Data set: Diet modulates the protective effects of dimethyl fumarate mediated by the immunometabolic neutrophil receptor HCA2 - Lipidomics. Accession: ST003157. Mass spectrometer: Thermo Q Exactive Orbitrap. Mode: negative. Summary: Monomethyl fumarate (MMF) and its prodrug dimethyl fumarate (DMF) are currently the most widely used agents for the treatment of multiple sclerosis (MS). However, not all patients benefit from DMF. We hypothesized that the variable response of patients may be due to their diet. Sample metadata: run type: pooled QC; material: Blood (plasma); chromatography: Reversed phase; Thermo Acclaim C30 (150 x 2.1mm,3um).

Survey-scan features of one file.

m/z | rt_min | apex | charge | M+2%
2327.628 | 8.82 | 5.5e5 | - | -
843.550 | 8.82 | 4.9e5 | - | -
2434.662 | 8.82 | 3.8e5 | - | -
1547.087 | 8.82 | 3.7e5 | - | -
746.514 | 8.82 | 3.6e5 | - | -
1600.099 | 8.88 | 4.2e5 | - | -
2307.671 | 8.88 | 2.4e5 | - | -
265.859 | 8.88 | 1.7e5 | - | -
2483.672 | 8.94 | 8.2e5 | - | -
629.515 | 8.94 | 6.7e5 | - | -
2331.681 | 8.94 | 5.4e5 | 1 | -
808.534 | 8.94 | 4.8e5 | - | -
2406.679 | 8.94 | 1.8e5 | - | -
2435.664 | 9.00 | 5.9e5 | 1 | -
1617.095 | 9.05 | 7.9e5 | 1 | -
1534.104 | 9.05 | 6.8e5 | 1 | -
1696.094 | 9.05 | 4.1e5 | - | -
802.815 | 9.05 | 4.0e5 | - | -
671.467 | 9.05 | 3.1e5 | - | -
884.566 | 9.05 | 2.7e5 | - | -
255.233 | 9.05 | 1.8e5 | - | -
1550.091 | 9.10 | 8.2e5 | 1 | 63
257.525 | 9.10 | 7.3e5 | - | -
742.610 | 9.10 | 7.1e5 | - | -
257.748 | 9.10 | 7.1e5 | - | -
689.561 | 9.10 | 5.6e5 | 1 | -
279.233 | 9.10 | 5.4e5 | - | -
561.489 | 9.10 | 3.3e5 | - | -
390.283 | 9.10 | 3.2e5 | - | -
2401.670 | 9.10 | 1.6e5 | - | -
819.549 | 9.16 | 7.1e5 | 1 | 24
810.526 | 9.16 | 7.0e5 | - | -
343.995 | 9.16 | 6.8e5 | - | -
883.537 | 9.16 | 3.7e5 | - | -
559.473 | 9.16 | 3.4e5 | - | -
2309.653 | 9.16 | 3.3e5 | - | -
747.518 | 9.16 | 3.0e5 | - | -
260.415 | 9.16 | 2.6e5 | - | -
2335.668 | 9.16 | 2.2e5 | - | -
293.176 | 9.22 | 5.0e5 | - | -
1600.152 | 9.22 | 2.4e5 | - | -
844.601 | 9.22 | 2.3e5 | - | -
2395.713 | 9.28 | 6.9e5 | 1 | 81
438.098 | 9.28 | 3.6e5 | - | -
845.566 | 9.28 | 2.6e5 | - | -
1603.130 | 9.28 | 2.3e5 | 1 | -
2437.687 | 9.33 | 6.9e5 | 1 | 105
818.544 | 9.33 | 6.8e5 | - | -
814.561 | 9.33 | 6.1e5 | 1 | -
1748.126 | 9.33 | 5.5e5 | - | -
2480.661 | 9.33 | 3.9e5 | 1 | 45
2505.671 | 9.33 | 3.0e5 | 1 | -
872.602 | 9.33 | 2.8e5 | - | -
2305.648 | 9.33 | 2.7e5 | - | -
2462.691 | 9.33 | 1.9e5 | 1 | -
848.545 | 9.39 | 4.9e5 | - | -
361.163 | 9.39 | 4.2e5 | - | -
1697.102 | 9.39 | 4.2e5 | - | -
1620.112 | 9.39 | 4.0e5 | - | -
1032.539 | 9.39 | 4.0e5 | - | -
1590.065 | 9.39 | 3.5e5 | - | -
701.560 | 9.39 | 2.5e5 | - | -
890.591 | 9.39 | 2.4e5 | - | -
1476.858 | 9.45 | 8.1e5 | 1 | -
1623.148 | 9.45 | 6.9e5 | 1 | -
933.580 | 9.50 | 6.5e5 | - | -
787.576 | 9.50 | 5.9e5 | - | -
2365.751 | 9.50 | 4.1e5 | 1 | -
1580.173 | 9.50 | 4.0e5 | - | -
988.553 | 9.50 | 3.8e5 | - | -
1686.174 | 9.50 | 3.5e5 | - | -
2432.729 | 9.50 | 2.9e5 | 1 | -
2501.697 | 9.56 | 8.3e5 | 1 | 73
2389.747 | 9.56 | 6.8e5 | 1 | -
2444.722 | 9.56 | 3.6e5 | - | -
2459.729 | 9.56 | 3.5e5 | - | -
842.547 | 9.56 | 3.5e5 | - | -
2420.711 | 9.56 | 3.2e5 | - | -
2481.720 | 9.56 | 2.9e5 | - | -
2576.659 | 9.56 | 2.1e5 | 1 | -
1712.099 | 9.56 | 2.0e5 | - | -
2591.671 | 9.56 | 1.7e5 | - | -
2524.700 | 9.61 | 7.8e5 | 1 | -
1761.114 | 9.61 | 7.7e5 | 1 | 94
911.564 | 9.61 | 6.6e5 | 1 | -
730.541 | 9.61 | 5.8e5 | 1 | -
2513.705 | 9.61 | 5.1e5 | 1 | -
1704.141 | 9.61 | 5.0e5 | 1 | -
2601.649 | 9.61 | 4.0e5 | 1 | -
2568.674 | 9.61 | 3.1e5 | 1 | 66
1598.139 | 9.61 | 3.1e5 | - | -
2427.687 | 9.61 | 2.9e5 | - | -
2544.673 | 9.61 | 2.7e5 | 1 | -
2660.653 | 9.61 | 2.7e5 | - | -
2607.669 | 9.61 | 2.3e5 | 1 | -
2471.730 | 9.61 | 1.9e5 | - | -
2554.675 | 9.61 | 1.8e5 | - | -
1015.508 | 9.61 | 1.5e5 | - | -
2493.705 | 9.61 | 1.5e5 | - | -
2536.679 | 9.61 | 1.3e5 | - | -
1862.073 | 9.68 | 3.1e5 | 1 | -
1687.182 | 9.68 | 2.9e5 | 1 | 97
2520.673 | 9.68 | 2.6e5 | 1 | -
2516.708 | 9.68 | 2.5e5 | 1 | -
892.608 | 9.68 | 2.2e5 | - | -
967.553 | 9.68 | 2.2e5 | - | -
2658.648 | 9.68 | 2.2e5 | - | -
1631.198 | 9.68 | 1.9e5 | 1 | -
2550.680 | 9.68 | 1.8e5 | - | -
2681.631 | 9.68 | 1.8e5 | - | -
2487.704 | 9.68 | 1.8e5 | 1 | -
2429.681 | 9.68 | 1.7e5 | - | -
2646.637 | 9.68 | 1.6e5 | - | -
2564.673 | 9.68 | 1.5e5 | - | -
756.520 | 9.75 | 7.2e5 | 1 | -
819.579 | 9.75 | 6.1e5 | - | -
814.501 | 9.75 | 4.3e5 | - | -
1805.102 | 9.75 | 3.1e5 | 1 | 67
808.514 | 9.75 | 2.9e5 | - | -
1730.153 | 9.75 | 2.7e5 | 1 | 71
749.523 | 9.75 | 2.3e5 | - | -
2615.679 | 9.75 | 2.0e5 | 1 | -
2540.692 | 9.75 | 1.7e5 | 1 | -
1874.093 | 9.75 | 1.3e5 | 1 | -
946.580 | 9.80 | 7.8e5 | 1 | -
782.534 | 9.80 | 6.5e5 | 1 | -
736.552 | 9.80 | 4.4e5 | 1 | -
1625.159 | 9.80 | 4.3e5 | - | -
899.568 | 9.80 | 3.9e5 | - | -
1089.515 | 9.80 | 2.9e5 | 1 | -
1718.159 | 9.80 | 2.4e5 | - | -
2589.675 | 9.80 | 1.5e5 | - | -
559.474 | 9.80 | 9.0e4 | - | -
908.565 | 9.85 | 8.3e5 | 1 | -
1645.123 | 9.85 | 8.2e5 | 1 | -
1748.114 | 9.85 | 5.4e5 | 1 | 73
1713.111 | 9.85 | 4.4e5 | 1 | -
1658.134 | 9.85 | 3.5e5 | 1 | -
1724.109 | 9.85 | 3.1e5 | 1 | 107
1781.102 | 9.85 | 2.4e5 | 1 | -
1770.087 | 9.85 | 2.2e5 | - | -
1655.136 | 9.85 | 1.6e5 | - | -
2626.688 | 9.85 | 1.6e5 | 1 | -
919.618 | 9.91 | 5.9e5 | 1 | -
1065.514 | 9.91 | 4.2e5 | - | -
976.553 | 9.91 | 3.1e5 | 1 | -
987.605 | 9.91 | 2.5e5 | - | -
1619.108 | 9.91 | 2.0e5 | - | -
832.514 | 9.97 | 7.4e5 | 1 | 14
708.548 | 9.97 | 4.3e5 | - | -
900.501 | 9.97 | 3.5e5 | - | -
1058.556 | 9.97 | 2.8e5 | 1 | -
1126.544 | 9.97 | 1.3e5 | - | -
762.567 | 10.03 | 5.9e5 | 1 | -
816.518 | 10.03 | 3.4e5 | 1 | -
938.536 | 10.03 | 2.3e5 | 1 | -
1006.523 | 10.03 | 1.4e5 | - | -
702.546 | 10.03 | 1.3e5 | - | -
948.557 | 10.08 | 8.3e5 | - | -
881.573 | 10.08 | 7.5e5 | - | -
726.546 | 10.08 | 4.2e5 | 1 | -
1020.540 | 10.08 | 4.1e5 | - | -
1642.121 | 10.08 | 1.2e5 | - | -
974.573 | 10.13 | 4.9e5 | 1 | -
1607.188 | 10.13 | 2.7e5 | - | -
1088.526 | 10.13 | 2.7e5 | - | -
1042.561 | 10.13 | 2.2e5 | - | -
1570.137 | 10.13 | 1.2e5 | 1 | -
806.536 | 10.19 | 7.6e5 | 1 | -
1032.539 | 10.19 | 7.1e5 | 1 | 21
1596.158 | 10.19 | 7.0e5 | 1 | 44
990.568 | 10.19 | 6.4e5 | 1 | -
1691.166 | 10.19 | 5.1e5 | 1 | -
1668.145 | 10.19 | 5.0e5 | 1 | 64
1626.176 | 10.19 | 4.5e5 | 1 | 59
910.580 | 10.19 | 4.1e5 | - | -
1736.129 | 10.19 | 3.3e5 | - | -
1758.153 | 10.19 | 3.1e5 | 1 | 52
1694.164 | 10.19 | 2.9e5 | - | -
1816.116 | 10.19 | 2.7e5 | 1 | 68
786.531 | 10.19 | 2.6e5 | - | -
782.572 | 10.19 | 2.5e5 | 1 | -
2531.704 | 10.19 | 1.6e5 | - | -
1804.122 | 10.19 | 1.6e5 | - | -
1830.134 | 10.19 | 1.2e5 | - | -
1723.124 | 10.19 | 1.1e5 | - | -
2503.712 | 10.19 | 1.0e5 | - | -
1748.128 | 10.24 | 6.2e5 | 1 | -
293.176 | 10.24 | 4.6e5 | - | -
361.163 | 10.24 | 4.1e5 | 1 | -
1774.144 | 10.24 | 3.7e5 | 1 | -
1532.104 | 10.24 | 3.3e5 | 1 | -
845.565 | 10.24 | 2.7e5 | - | -
978.567 | 10.24 | 2.5e5 | - | -
2396.724 | 10.24 | 2.1e5 | - | -
1842.129 | 10.24 | 1.9e5 | 1 | 75
2463.725 | 10.24 | 1.6e5 | - | -
854.507 | 10.24 | 1.5e5 | - | -
2489.722 | 10.24 | 1.5e5 | 1 | -
1910.114 | 10.24 | 8.3e4 | - | -
